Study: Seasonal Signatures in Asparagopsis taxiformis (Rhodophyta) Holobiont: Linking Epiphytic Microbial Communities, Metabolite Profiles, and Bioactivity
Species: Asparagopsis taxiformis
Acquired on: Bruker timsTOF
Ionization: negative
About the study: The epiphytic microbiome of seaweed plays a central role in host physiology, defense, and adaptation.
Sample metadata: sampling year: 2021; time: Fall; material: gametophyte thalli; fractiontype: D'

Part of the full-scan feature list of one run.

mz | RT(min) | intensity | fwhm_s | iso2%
540.5793 | 6.98 | 7.1e3 | 5 | -
242.7496 | 6.98 | 7.0e3 | 9 | -
502.5782 | 7.00 | 6.8e3 | 7 | -
387.8652 | 7.02 | 1.3e4 | 7 | -
385.8674 | 7.02 | 7.3e3 | 7 | -
389.8634 | 7.02 | 7.0e3 | 7 | -
199.1704 | 7.06 | 1.0e5 | 6 | -
344.8282 | 7.06 | 6.9e3 | 6 | -
555.2848 | 7.08 | 1.3e4 | 7 | -
419.1066 | 7.08 | 9.7e3 | 7 | -
642.7278 | 7.13 | 1.0e4 | 6 | 68
640.7295 | 7.13 | 6.8e3 | 6 | -
325.1846 | 7.15 | 1.3e4 | 10 | -
618.4906 | 7.17 | 1.4e4 | 6 | -
616.4921 | 7.17 | 1.0e4 | 6 | -
620.4880 | 7.17 | 1.0e4 | 6 | -
378.7470 | 7.17 | 8.8e3 | 6 | -
419.3529 | 7.19 | 9.2e3 | 6 | -
380.7447 | 7.19 | 9.0e3 | 6 | -
714.9283 | 7.19 | 6.5e3 | 15 | -
293.1786 | 7.21 | 8.7e3 | 6 | -
575.7309 | 7.23 | 7.2e3 | 6 | -
343.1917 | 7.25 | 1.2e4 | 6 | -
640.5282 | 7.25 | 1.0e4 | 11 | -
642.5264 | 7.25 | 7.1e3 | 11 | -
638.5306 | 7.25 | 6.5e3 | 16 | -
290.8163 | 7.27 | 1.2e4 | 9 | -
292.8142 | 7.27 | 1.1e4 | 9 | -
716.5447 | 7.29 | 1.7e4 | 10 | 71
714.5466 | 7.29 | 1.4e4 | 9 | -
335.2230 | 7.29 | 1.2e4 | 6 | -
419.3526 | 7.38 | 2.8e4 | 5 | -
172.8430 | 7.38 | 8.9e3 | 31 | -
491.3374 | 7.38 | 7.7e3 | 5 | -
437.3632 | 7.38 | 6.8e3 | 5 | -
417.3370 | 7.40 | 1.0e4 | 6 | -
339.1999 | 7.40 | 1.0e4 | 11 | -
225.1859 | 7.44 | 8.3e3 | 8 | -
658.5388 | 7.44 | 7.3e3 | 5 | -
430.7416 | 7.45 | 1.1e4 | 7 | -
